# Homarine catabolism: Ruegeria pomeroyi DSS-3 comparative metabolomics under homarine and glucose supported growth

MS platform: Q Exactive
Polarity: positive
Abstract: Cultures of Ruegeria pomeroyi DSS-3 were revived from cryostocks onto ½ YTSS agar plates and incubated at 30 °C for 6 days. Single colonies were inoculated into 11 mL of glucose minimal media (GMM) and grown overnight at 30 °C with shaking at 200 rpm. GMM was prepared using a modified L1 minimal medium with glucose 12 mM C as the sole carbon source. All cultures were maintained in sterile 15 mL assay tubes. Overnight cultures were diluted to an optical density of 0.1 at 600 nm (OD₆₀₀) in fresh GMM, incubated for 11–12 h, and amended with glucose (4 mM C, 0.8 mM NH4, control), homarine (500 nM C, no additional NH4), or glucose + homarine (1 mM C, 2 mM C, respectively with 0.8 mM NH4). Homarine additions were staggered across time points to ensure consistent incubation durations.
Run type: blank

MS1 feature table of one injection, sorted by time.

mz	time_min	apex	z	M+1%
193.1024	2.25	3.6e4	-	-
257.1498	2.25	3.5e4	-	-
417.2279	2.25	3.4e4	-	-
360.2483	2.25	3.4e4	-	-
134.0903	2.25	3.1e4	-	-
298.1861	2.25	3.1e4	-	-
111.0808	2.25	2.9e4	-	-
189.1233	2.25	2.9e4	-	-
224.1644	2.25	2.8e4	-	-
61.0485	2.25	2.5e4	-	-
213.0935	2.25	2.1e4	-	-
212.1646	2.25	2.1e4	-	-
85.0654	2.25	2.0e4	-	-
124.0871	2.26	1.5e5	-	-
97.0765	2.26	1.3e5	-	-
122.0715	2.26	9.0e4	-	-
230.2479	2.26	8.4e4	-	-
223.1178	2.26	7.6e4	-	-
191.1108	2.26	6.8e4	-	-
154.0864	2.26	5.9e4	-	-
205.1073	2.26	4.9e4	-	-
95.0190	2.26	3.1e4	-	-
169.0973	2.26	2.8e4	-	-
82.0658	2.26	2.6e4	-	-
330.2640	2.26	2.2e4	-	-
142.0612	2.26	2.2e4	-	-
82.0532	2.28	4.7e4	-	-
139.0503	2.28	4.3e4	-	-
97.9919	2.28	2.2e4	-	-
60.0582	2.30	9.2e4	-	-
268.1018	2.30	6.7e4	-	-
155.0340	2.30	3.5e4	-	-
139.0179	2.31	6.6e4	-	-
62.9825	2.31	5.5e4	-	-
158.0813	2.31	3.9e4	-	-
142.0976	2.31	3.0e4	-	-
274.2126	2.31	2.6e4	-	-
180.0445	2.31	2.2e4	-	-
176.1395	2.31	2.2e4	-	-
258.2793	2.31	2.1e4	-	-
102.0343	2.31	2.0e4	-	-
89.1079	2.31	2.0e4	-	-
226.8405	2.31	1.8e4	-	-
103.0507	2.31	1.8e4	-	-
127.0739	2.33	5.2e4	-	-
610.1839	2.33	2.0e4	-	-
423.1830	2.33	1.7e4	-	-
62.0608	2.34	1.8e5	-	-
202.2441	2.34	2.5e4	-	-
166.0500	2.34	2.5e4	-	-
212.0328	2.34	2.1e4	-	-
72.0451	2.34	1.8e4	-	-
445.1650	2.36	2.4e4	-	-
140.9591	2.36	1.9e4	-	-
279.0451	2.36	1.8e4	-	-
139.0866	2.38	1.7e4	-	-
128.9537	2.39	1.1e5	-	-
123.0406	2.39	5.2e4	-	-
193.1588	2.39	2.2e4	-	-
84.0450	2.39	1.9e4	-	-
233.9148	2.41	1.7e4	-	-
361.1969	2.42	2.7e4	-	-
142.1169	2.42	1.8e4	-	-
60.0582	2.44	8.4e4	-	-
171.1857	2.46	1.7e4	-	-
209.1021	2.49	5.3e4	-	-
218.9366	2.49	1.8e4	-	-
251.2230	2.49	1.7e4	-	-
262.1437	2.52	1.7e4	-	-
89.0715	2.53	7.6e4	-	-
144.0656	2.53	5.4e4	-	-
276.1079	2.53	5.1e4	-	-
131.0817	2.53	4.6e4	-	-
128.0821	2.53	4.2e4	-	-
137.0823	2.53	2.9e4	-	-
136.0871	2.53	2.0e4	-	-
226.1285	2.53	1.8e4	-	-
96.0449	2.55	1.1e5	-	-
193.0949	2.56	3.8e4	-	-
72.0451	2.56	2.2e4	-	-
60.0582	2.60	7.6e4	-	-
170.9699	2.61	3.4e4	-	-
365.3166	2.61	1.8e4	-	-
211.9962	2.61	1.7e4	-	-
139.0503	2.63	4.9e4	-	-
144.9275	2.63	3.9e4	-	-
218.2115	2.63	1.6e4	-	-
222.1488	2.64	1.7e4	-	-
170.0537	2.66	2.3e4	-	-
133.0636	2.67	3.1e4	-	-
105.0451	2.69	5.9e4	-	-
355.3684	2.74	2.0e4	-	-
191.1642	2.74	1.8e4	-	-
438.3793	2.74	1.7e4	-	-
209.1537	2.74	1.6e4	-	-
148.0718	2.77	1.8e4	-	-
123.0555	2.78	8.6e4	-	-
60.0582	2.78	8.2e4	-	-
115.0695	2.78	2.7e4	-	-
151.0915	2.81	4.2e4	-	-
278.9032	2.81	2.7e4	-	-
188.1282	2.85	1.7e4	-	-
137.0822	2.86	6.2e4	-	-
170.0925	2.86	4.4e4	-	-
99.0670	2.86	2.9e4	-	-
139.0973	2.86	2.5e4	-	-
142.0976	2.86	2.3e4	-	-
69.0455	2.88	1.7e5	-	-
352.2594	2.88	1.8e4	-	-
405.1995	2.89	2.0e4	-	-
380.3369	2.91	1.8e4	-	-
250.1782	2.91	1.7e4	-	-
133.0636	2.94	2.5e4	-	-
278.2027	2.94	1.8e4	-	-
60.0651	2.96	1.7e5	-	-
252.0704	2.96	3.1e4	-	-
162.1111	2.96	1.7e4	-	-
88.0763	2.97	1.6e5	-	-
168.0962	2.97	3.6e4	-	-
148.0969	2.97	1.7e4	-	-
95.0245	2.99	1.6e5	-	-
332.1623	2.99	1.9e4	-	-
396.9161	3.00	2.4e4	-	-
204.1868	3.00	1.8e4	-	-
211.0439	3.02	8.9e4	-	-
342.2024	3.03	2.6e4	-	-
89.0603	3.03	1.6e4	-	-
250.0511	3.05	1.2e5	-	-
158.1176	3.05	1.9e4	-	-
139.1118	3.05	1.9e4	-	-
317.1919	3.07	1.9e4	-	-
136.0869	3.08	1.9e5	-	-
167.0927	3.08	1.9e5	-	-
85.0766	3.08	1.7e5	-	-
84.0562	3.08	1.7e5	-	-
128.0819	3.08	1.6e5	-	-
103.0870	3.08	1.6e5	-	-
113.0712	3.08	1.6e5	-	-
156.0768	3.08	1.5e5	-	-
114.0664	3.08	1.5e5	-	-
89.0715	3.08	1.5e5	-	-
152.0818	3.08	1.5e5	-	-
115.0869	3.08	1.3e5	-	-
127.0867	3.08	1.3e5	-	-
138.0662	3.08	1.3e5	-	-
100.0510	3.08	1.2e5	-	-
125.0711	3.08	1.1e5	-	-
145.0972	3.08	1.1e5	-	-
131.0816	3.08	1.1e5	-	-
111.0920	3.08	1.0e5	-	-
126.1027	3.08	1.0e5	-	-
109.0764	3.08	9.3e4	-	-
153.0771	3.08	8.8e4	-	-
150.1025	3.08	8.6e4	-	-
108.0560	3.08	7.5e4	-	-
192.1237	3.08	6.2e4	-	-
232.1193	3.08	6.0e4	-	-
142.0611	3.08	5.9e4	-	-
195.0878	3.08	5.6e4	-	-
130.0612	3.08	5.4e4	-	-
96.0561	3.08	5.3e4	-	-
143.0816	3.08	5.2e4	-	-
85.0402	3.08	5.2e4	-	-
141.0658	3.08	5.2e4	-	-
234.1342	3.08	5.1e4	-	-
111.0668	3.08	4.7e4	-	-
139.0865	3.08	4.5e4	-	-
103.0506	3.08	4.5e4	-	-
127.0616	3.08	4.4e4	-	-
204.1236	3.08	4.2e4	-	-
129.1024	3.08	4.1e4	-	-
157.0971	3.08	3.9e4	-	-
159.0764	3.08	3.7e4	-	-
127.0500	3.08	3.7e4	-	-
155.0815	3.08	3.2e4	-	-
154.0605	3.08	3.1e4	-	-
105.0671	3.08	2.7e4	-	-
141.1022	3.08	2.6e4	-	-
114.0553	3.08	2.5e4	-	-
120.0558	3.08	2.3e4	-	-
147.0765	3.08	2.2e4	-	-
218.1391	3.08	2.2e4	-	-
153.1023	3.08	2.1e4	-	-
228.1231	3.08	2.0e4	-	-
283.0761	3.10	4.5e4	-	-
188.0319	3.10	1.7e4	-	-
272.2584	3.10	1.7e4	-	-
186.2216	3.11	4.2e4	-	-
302.1473	3.11	1.6e4	-	-
131.0754	3.13	1.0e5	-	-
153.0573	3.13	3.3e4	-	-
474.8937	3.13	2.0e4	-	-
148.0964	3.13	2.0e4	-	-
80.9485	3.13	1.9e4	-	-
216.0662	3.14	8.6e4	-	-
405.1995	3.14	2.1e4	-	-
275.1036	3.14	2.0e4	-	-
315.1582	3.14	2.0e4	-	-
175.0393	3.16	1.4e5	-	-
191.0132	3.16	2.5e4	-	-
